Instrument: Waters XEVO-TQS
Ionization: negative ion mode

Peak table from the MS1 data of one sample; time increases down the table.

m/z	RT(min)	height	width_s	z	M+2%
146.494	6.39	9.6e6	29	-	-
305.239	6.39	9.6e6	20	-	-
137.272	6.39	9.4e6	67	-	-
304.407	6.39	6.6e6	18	-	-
247.865	6.39	6.3e6	20	-	-
442.070	6.39	5.4e6	8	-	-
168.395	6.39	5.1e6	27	-	-
156.356	6.39	4.0e6	18	-	-
147.454	6.39	3.9e6	20	-	-
119.212	6.39	3.6e6	27	-	-
147.070	6.42	1.4e7	27	-	-
304.855	6.42	1.4e7	16	-	-
304.663	6.42	1.2e7	16	-	-
304.727	6.42	1.2e7	20	-	-
304.535	6.42	1.1e7	24	-	-
304.919	6.42	1.1e7	31	-	-
305.175	6.42	1.0e7	14	-	-
336.807	6.42	9.5e6	16	-	-
225.005	6.42	8.8e6	65	-	-
336.999	6.42	8.4e6	16	-	-
305.367	6.42	8.0e6	12	-	-
337.255	6.42	7.8e6	29	-	-
337.383	6.42	7.2e6	14	-	-
146.430	6.42	7.0e6	16	-	-
133.365	6.42	6.8e6	14	-	-
134.262	6.42	4.7e6	18	-	-
227.054	6.42	4.7e6	29	-	-
175.632	6.42	4.1e6	12	-	-
276.745	6.42	4.1e6	16	-	-
159.366	6.42	4.0e6	18	-	-
176.849	6.42	3.6e6	18	-	-
176.656	6.42	3.5e6	20	-	-
304.983	6.46	1.3e7	16	-	-
305.303	6.46	1.3e7	18	-	-
304.599	6.46	1.1e7	14	-	-
305.111	6.46	9.8e6	27	-	-
305.047	6.46	9.7e6	31	-	-
304.471	6.46	9.4e6	29	-	-
337.447	6.46	6.9e6	14	-	-
305.431	6.46	6.1e6	14	-	-
337.703	6.46	5.5e6	8	-	-
180.435	6.46	4.9e6	16	-	-
276.809	6.46	4.4e6	18	-	-
224.364	6.46	3.9e6	59	-	-
337.319	6.49	7.7e6	14	-	-
132.277	6.49	4.7e6	20	-	-
324.385	6.53	1.4e7	14	-	-
324.321	6.53	1.0e7	14	-	-
328.611	6.53	1.0e7	12	-	-
336.679	6.53	5.9e6	14	-	-
328.483	6.56	1.3e7	10	-	-
455.836	6.56	1.3e7	12	-	-
328.547	6.56	1.2e7	8	-	-
454.556	6.56	1.1e7	10	-	-
456.156	6.56	8.5e6	12	-	-
324.257	6.56	7.4e6	24	-	-
392.833	6.56	6.8e6	12	-	-
456.540	6.56	6.0e6	8	-	-
247.545	6.59	5.9e6	57	-	-
248.121	6.59	5.2e6	39	-	-
393.153	6.59	4.7e6	10	-	-
247.865	6.66	6.9e6	29	-	-
181.267	6.66	4.9e6	59	-	-
224.300	6.66	3.3e6	14	-	-
247.929	6.70	8.9e6	55	-	-
248.057	6.70	6.7e6	57	-	-
247.993	6.70	5.4e6	59	-	-
156.356	6.73	4.8e6	27	-	-
248.250	6.73	4.0e6	14	-	-
342.057	6.76	1.4e7	8	-	-
341.865	6.76	1.3e7	8	-	-
469.474	6.76	1.3e7	8	-	-
342.378	6.76	1.2e7	10	-	-
469.730	6.76	9.5e6	8	-	-
212.710	6.76	4.0e6	16	-	-
468.641	6.80	1.1e7	10	-	-
224.620	6.80	7.2e6	71	-	-
406.855	6.80	6.3e6	10	-	-
169.484	6.80	5.1e6	27	-	-
224.877	6.83	9.5e6	31	-	-
247.737	6.83	6.6e6	29	-	-
226.542	6.83	6.3e6	31	-	-
226.798	6.83	6.2e6	61	-	-
62.213	6.83	6.0e6	86	-	-
247.609	6.83	6.0e6	55	-	-
178.321	6.83	6.0e6	57	-	-
225.197	6.83	5.7e6	57	-	-
213.030	6.83	5.1e6	33	-	-
62.277	6.83	4.5e6	29	-	-
146.430	6.83	4.2e6	27	-	-
247.801	6.87	6.7e6	39	-	-
226.926	6.87	6.1e6	59	-	-
137.336	6.87	5.0e6	27	-	-
225.261	6.87	3.9e6	29	-	-
224.749	6.90	9.4e6	55	-	-
180.563	6.90	8.6e6	63	-	-
224.941	6.90	7.2e6	67	-	-
226.734	6.90	7.1e6	31	-	-
226.990	6.90	7.1e6	69	-	-
247.673	6.90	6.8e6	57	-	-
